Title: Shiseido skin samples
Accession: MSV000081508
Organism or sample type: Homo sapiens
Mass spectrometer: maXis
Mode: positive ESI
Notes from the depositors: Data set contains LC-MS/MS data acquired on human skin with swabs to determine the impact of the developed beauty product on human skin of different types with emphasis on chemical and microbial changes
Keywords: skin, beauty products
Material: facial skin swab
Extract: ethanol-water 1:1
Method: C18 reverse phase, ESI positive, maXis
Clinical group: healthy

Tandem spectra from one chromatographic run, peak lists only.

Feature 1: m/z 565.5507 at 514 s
563.027;11|459.686;9|449.719;5|407.860;12|400.734;6|399.273;12|327.344;10|312.316;17
310.306;78|309.322;18|299.302;31|283.289;17|282.306;20|282.278;100|281.291;25|255.238;12
196.949;3|190.972;13|190.899;12|162.905;12

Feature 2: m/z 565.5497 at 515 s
563.650;7|563.424;12|563.371;7|507.320;7|427.207;5|396.760;9|368.984;8|358.155;8
357.318;4|344.778;9|328.332;5|327.334;13|312.320;23|311.313;22|310.309;76|309.328;11
302.813;11|283.289;12|282.277;100|281.285;14|277.183;12|226.950;13

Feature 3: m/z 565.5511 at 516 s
527.512;6|517.843;4|505.291;4|327.326;6|311.312;12|310.309;100|309.326;30|300.305;5
299.303;26|284.282;8|283.275;19|282.748;3|282.320;4|282.277;95|281.291;16|123.080;7
82.946;8

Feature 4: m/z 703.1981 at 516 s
664.961;14|533.003;16|460.943;13|445.117;36|372.114;38|371.097;100|360.029;28|359.286;18
356.075;14|355.073;27|344.019;13|301.061;18|299.061;62|298.080;13|297.096;37|285.014;14
272.197;19|266.996;34|241.091;12|223.065;27|175.135;15|167.054;24

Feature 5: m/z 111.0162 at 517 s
98.009;100

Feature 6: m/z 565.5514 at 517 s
547.561;4|520.715;6|507.670;5|464.800;5|431.344;7|422.332;4|373.174;4|364.743;4
332.011;7|327.327;5|326.102;9|315.275;9|311.309;26|310.309;100|309.329;28|299.304;29
284.288;5|283.280;21|282.277;90|281.291;14|244.843;6|200.866;6

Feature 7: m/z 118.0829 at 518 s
101.010;100

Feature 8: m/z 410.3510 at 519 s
392.359;12|391.354;26|388.796;35|342.767;22|276.140;24|255.100;20|242.879;21|239.997;16
226.789;5|216.253;5|197.045;18|190.896;15|185.885;8|158.964;27|134.999;26|130.049;100
90.977;23

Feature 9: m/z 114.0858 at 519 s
114.130;6|114.091;100|114.053;23|113.070;27

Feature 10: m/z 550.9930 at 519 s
549.450;26|549.382;29|535.799;40|529.489;100|515.406;53|507.318;36|503.834;43|381.019;53
346.883;46|287.276;55|249.894;21|230.006;36|208.913;64|203.250;12|185.057;48|184.889;47
116.981;66|115.963;53

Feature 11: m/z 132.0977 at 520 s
132.100;100|119.104;7|115.963;50|86.095;31|81.979;7

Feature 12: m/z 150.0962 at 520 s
109.067;100

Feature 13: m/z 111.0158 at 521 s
97.008;100

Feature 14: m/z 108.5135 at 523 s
74.937;100

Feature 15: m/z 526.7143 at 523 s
524.534;14|444.779;14|415.177;4|403.344;13|388.244;20|386.996;22|325.803;13|273.103;26
255.249;13|242.861;26|191.901;13|190.900;100|172.009;16|160.968;17

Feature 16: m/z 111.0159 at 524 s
109.018;100

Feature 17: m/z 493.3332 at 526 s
491.306;23|490.231;16|475.302;26|475.015;20|447.964;28|381.836;20|351.966;6|349.249;24
330.968;13|328.255;25|328.073;18|327.252;100|297.868;35|291.323;6|270.238;21|268.820;15
242.912;25|242.844;14|179.142;23

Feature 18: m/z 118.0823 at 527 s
118.084;100|109.513;18

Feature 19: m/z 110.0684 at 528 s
110.066;100|98.012;25|97.954;24|97.011;23

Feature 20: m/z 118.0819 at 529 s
118.085;100|100.073;19|75.062;15

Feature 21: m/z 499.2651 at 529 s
499.272;100|495.653;7|478.288;6|464.695;5|456.324;3|405.123;9|384.907;8|366.156;10
363.175;7|284.841;7|284.809;8|271.115;8|232.124;9|219.922;9|191.902;11|190.015;6
184.884;8|165.043;9|163.906;7|163.046;7|162.908;16|107.970;11

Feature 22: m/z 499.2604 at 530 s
497.288;28|494.189;27|482.728;5|480.930;14|455.279;7|452.729;18|441.289;16|438.341;16
302.822;21|297.988;19|288.090;6|284.813;100|181.056;25|160.910;34|98.920;18

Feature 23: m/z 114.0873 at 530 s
114.090;100|97.061;10

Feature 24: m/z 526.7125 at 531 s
507.481;15|483.331;4|482.747;6|469.711;10|462.744;14|426.797;4|390.777;13|373.153;7
363.113;21|356.156;12|310.293;19|255.321;4|252.274;11|252.015;9|250.092;10|208.921;30
191.078;3|190.903;100|188.906;16|148.975;4

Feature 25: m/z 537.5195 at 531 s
525.215;5|421.350;4|300.310;14|299.305;18|284.285;4|283.283;14|282.327;5|282.277;100
282.238;3|281.294;43|165.168;4|95.086;3

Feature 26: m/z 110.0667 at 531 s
110.069;100|109.075;10

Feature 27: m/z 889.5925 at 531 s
871.950;43|839.933;39|833.454;48|725.375;47|689.429;81|609.011;33|571.046;36|560.534;46
553.691;55|544.262;36|499.269;45|466.888;55|382.739;37|352.969;36|333.210;62|331.088;39
320.887;59|283.003;84|227.199;100|213.003;63|184.894;76|121.027;49

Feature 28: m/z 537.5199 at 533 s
299.303;36|284.288;3|283.282;20|282.279;100|281.294;26

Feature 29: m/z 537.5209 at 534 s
299.305;19|283.280;18|282.278;100|281.292;23

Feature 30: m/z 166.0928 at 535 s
166.095;100|149.069;29|125.081;48|124.086;16
